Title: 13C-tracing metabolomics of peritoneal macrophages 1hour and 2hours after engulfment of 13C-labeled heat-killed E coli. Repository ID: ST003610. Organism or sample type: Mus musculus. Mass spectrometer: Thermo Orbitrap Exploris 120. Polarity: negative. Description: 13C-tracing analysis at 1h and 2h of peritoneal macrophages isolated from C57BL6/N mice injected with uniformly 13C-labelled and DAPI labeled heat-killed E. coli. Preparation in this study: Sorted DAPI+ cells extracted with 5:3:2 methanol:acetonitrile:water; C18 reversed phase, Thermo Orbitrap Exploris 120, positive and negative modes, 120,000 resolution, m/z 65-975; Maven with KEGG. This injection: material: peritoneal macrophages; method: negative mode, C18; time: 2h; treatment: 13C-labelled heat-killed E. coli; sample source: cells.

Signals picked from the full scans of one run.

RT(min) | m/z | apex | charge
2.08 | 781.420 | 2.3e5 | -
2.08 | 93.824 | 2.2e5 | -
2.08 | 924.469 | 2.0e5 | 2
2.08 | 766.915 | 1.8e5 | -
2.08 | 747.566 | 1.5e5 | -
2.08 | 371.226 | 1.3e5 | -
2.08 | 444.199 | 1.1e5 | -
2.08 | 68.996 | 8.1e4 | -
2.08 | 106.503 | 7.7e4 | -
2.08 | 87.801 | 6.3e4 | -
2.08 | 953.508 | 3.4e5 | 1
2.08 | 439.274 | 3.1e5 | -
2.08 | 948.018 | 9.9e4 | -
2.08 | 842.592 | 9.3e4 | -
2.08 | 612.387 | 6.9e4 | -
2.09 | 389.292 | 5.2e5 | -
2.09 | 371.244 | 2.5e5 | -
2.09 | 169.123 | 2.0e5 | -
2.09 | 207.139 | 1.9e5 | -
2.09 | 793.579 | 1.7e5 | -
2.09 | 448.167 | 1.4e5 | -
2.09 | 951.510 | 1.4e5 | -
2.09 | 384.176 | 1.3e5 | -
2.09 | 372.138 | 1.3e5 | -
2.09 | 919.458 | 1.1e5 | -
2.09 | 838.597 | 8.6e4 | -
2.09 | 447.244 | 8.1e4 | -
2.09 | 347.226 | 6.9e4 | -
2.09 | 299.223 | 2.6e5 | -
2.09 | 483.300 | 1.8e5 | -
2.09 | 965.526 | 1.8e5 | -
2.09 | 945.004 | 1.3e5 | -
2.09 | 375.319 | 1.1e5 | -
2.09 | 850.977 | 1.0e5 | -
2.10 | 83.025 | 2.9e5 | -
2.10 | 757.915 | 2.7e5 | 1
2.10 | 431.185 | 1.5e5 | -
2.10 | 297.207 | 1.1e5 | -
2.10 | 393.223 | 1.1e5 | -
2.10 | 359.120 | 2.1e5 | -
2.10 | 243.160 | 1.8e5 | -
2.10 | 375.273 | 1.6e5 | -
2.10 | 413.174 | 1.6e5 | -
2.10 | 571.326 | 1.3e5 | -
2.10 | 389.254 | 1.0e5 | -
2.10 | 514.240 | 9.8e4 | -
2.10 | 722.513 | 9.8e4 | -
2.10 | 802.524 | 9.6e4 | -
2.10 | 115.076 | 8.6e4 | -
2.10 | 732.482 | 8.2e4 | -
2.10 | 463.328 | 4.9e5 | 1
2.10 | 765.913 | 3.5e5 | 2
2.10 | 430.182 | 2.6e5 | -
2.10 | 780.919 | 2.2e5 | -
2.10 | 431.177 | 2.1e5 | -
2.10 | 358.122 | 1.9e5 | -
2.10 | 565.396 | 1.7e5 | -
2.10 | 746.561 | 1.6e5 | -
2.10 | 466.310 | 1.3e5 | -
2.10 | 555.267 | 1.1e5 | -
2.11 | 391.252 | 4.1e5 | -
2.11 | 421.263 | 3.2e5 | -
2.11 | 857.675 | 3.2e5 | 1
2.11 | 97.328 | 2.8e5 | -
2.11 | 489.147 | 2.4e5 | -
2.11 | 762.528 | 1.5e5 | -
2.11 | 456.271 | 1.1e5 | -
2.11 | 353.182 | 8.7e4 | -
2.11 | 953.020 | 4.7e5 | -
2.11 | 819.595 | 3.9e5 | -
2.11 | 349.091 | 2.0e5 | -
2.11 | 167.144 | 1.5e5 | -
2.11 | 539.326 | 1.2e5 | -
2.11 | 242.082 | 1.0e5 | -
2.11 | 848.650 | 9.1e4 | -
2.12 | 241.181 | 3.7e5 | -
2.12 | 93.824 | 2.8e5 | -
2.12 | 429.245 | 2.6e5 | -
2.12 | 375.273 | 2.2e5 | -
2.12 | 329.233 | 1.7e5 | -
2.12 | 371.084 | 1.6e5 | -
2.12 | 344.170 | 1.5e5 | -
2.12 | 389.341 | 1.3e5 | -
2.12 | 837.479 | 1.1e5 | -
2.12 | 253.181 | 9.9e4 | -
2.12 | 844.975 | 8.7e4 | -
2.12 | 758.417 | 2.1e5 | -
2.12 | 846.620 | 1.4e5 | -
2.12 | 491.191 | 1.2e5 | -
2.12 | 219.088 | 1.1e5 | -
2.12 | 248.080 | 1.0e5 | -
2.12 | 435.164 | 1.0e5 | -
2.13 | 194.082 | 2.4e5 | -
2.13 | 135.945 | 1.4e5 | -
2.13 | 66.010 | 1.3e5 | -
2.13 | 582.378 | 1.1e5 | -
2.13 | 404.255 | 9.7e4 | -
2.13 | 791.554 | 8.3e4 | -
2.13 | 312.172 | 1.4e5 | -
2.14 | 357.247 | 3.6e5 | -
2.14 | 100.934 | 2.2e5 | -
2.14 | 761.581 | 2.2e5 | -
2.14 | 503.163 | 1.9e5 | -
2.14 | 413.174 | 1.7e5 | -
2.14 | 507.191 | 1.7e5 | -
2.14 | 341.091 | 1.7e5 | -
2.14 | 472.258 | 1.7e5 | -
2.14 | 199.170 | 1.6e5 | -
2.14 | 510.264 | 1.5e5 | -
2.14 | 115.040 | 1.5e5 | -
2.14 | 161.914 | 1.3e5 | -
2.14 | 71.014 | 1.1e5 | -
2.14 | 403.252 | 3.6e5 | -
2.14 | 311.223 | 2.6e5 | -
2.14 | 187.098 | 2.0e5 | -
2.14 | 587.238 | 1.2e5 | -
2.15 | 422.150 | 4.3e5 | -
2.15 | 375.258 | 2.9e5 | -
2.15 | 409.262 | 1.9e5 | -
2.15 | 817.951 | 1.8e5 | -
2.15 | 850.978 | 1.6e5 | -
2.15 | 726.544 | 1.5e5 | -
2.15 | 409.271 | 1.0e5 | -
2.15 | 570.331 | 9.7e4 | -
2.15 | 844.607 | 4.4e5 | -
2.15 | 351.188 | 3.1e5 | -
2.15 | 500.278 | 2.7e5 | -
2.15 | 953.519 | 2.5e5 | -
2.15 | 961.028 | 1.9e5 | -
2.15 | 806.584 | 1.6e5 | -
2.15 | 809.517 | 1.6e5 | -
2.15 | 93.001 | 1.2e5 | -
2.15 | 443.224 | 1.1e5 | -
2.15 | 253.145 | 2.6e5 | -
2.15 | 768.532 | 1.6e5 | -
2.15 | 371.226 | 1.1e5 | -
2.16 | 474.879 | 4.8e5 | -
2.16 | 479.118 | 4.8e5 | -
2.16 | 390.276 | 3.9e5 | -
2.16 | 476.876 | 3.8e5 | -
2.16 | 466.848 | 2.4e5 | -
2.16 | 427.201 | 2.3e5 | -
2.16 | 472.882 | 2.1e5 | -
2.16 | 320.902 | 2.0e5 | -
2.16 | 134.897 | 1.9e5 | -
2.16 | 555.267 | 1.8e5 | -
2.16 | 241.217 | 1.4e5 | -
2.16 | 393.296 | 1.4e5 | -
2.16 | 385.171 | 1.1e5 | -
2.16 | 451.300 | 1.0e5 | -
2.16 | 426.877 | 4.8e5 | -
2.16 | 225.150 | 4.7e5 | -
2.16 | 83.050 | 3.9e5 | -
2.16 | 343.267 | 3.8e5 | -
2.16 | 665.449 | 3.5e5 | -
2.16 | 93.824 | 3.5e5 | -
2.16 | 318.905 | 3.3e5 | -
2.16 | 316.908 | 2.6e5 | -
2.16 | 464.851 | 2.5e5 | -
2.16 | 432.868 | 2.5e5 | -
2.16 | 375.319 | 2.3e5 | -
2.16 | 418.344 | 2.2e5 | -
2.16 | 481.115 | 2.1e5 | -
2.16 | 731.569 | 2.0e5 | -
2.16 | 435.278 | 1.5e5 | -
2.16 | 439.256 | 1.5e5 | -
2.16 | 844.488 | 1.4e5 | -
2.16 | 848.650 | 1.4e5 | -
2.16 | 112.999 | 1.2e5 | -
2.16 | 219.088 | 1.1e5 | -
2.16 | 526.203 | 9.8e4 | -
2.17 | 127.040 | 4.0e5 | -
2.17 | 303.182 | 2.0e5 | -
2.17 | 87.801 | 1.3e5 | -
2.17 | 97.328 | 4.3e5 | -
2.17 | 470.287 | 1.4e5 | -
2.17 | 785.670 | 7.6e4 | -
2.18 | 91.022 | 4.3e5 | -
2.18 | 297.047 | 3.6e5 | -
2.18 | 367.269 | 2.0e5 | -
2.18 | 354.210 | 1.1e5 | -
2.18 | 183.139 | 1.9e5 | -
2.19 | 735.501 | 1.1e5 | -
2.19 | 354.203 | 4.7e5 | -
2.19 | 845.611 | 2.8e5 | -
2.19 | 439.183 | 1.8e5 | -
2.19 | 405.304 | 4.3e5 | -
2.19 | 93.824 | 3.7e5 | -
2.19 | 339.236 | 3.6e5 | -
2.19 | 313.181 | 3.5e5 | -
2.19 | 417.268 | 3.4e5 | -
2.19 | 822.965 | 3.4e5 | -
2.19 | 513.238 | 3.2e5 | -
2.19 | 645.532 | 2.9e5 | 1
2.19 | 792.576 | 2.6e5 | -
2.19 | 501.220 | 2.4e5 | -
2.19 | 211.127 | 1.8e5 | -
2.19 | 429.162 | 1.4e5 | -
2.19 | 663.487 | 1.1e5 | -
2.20 | 363.185 | 3.0e5 | -
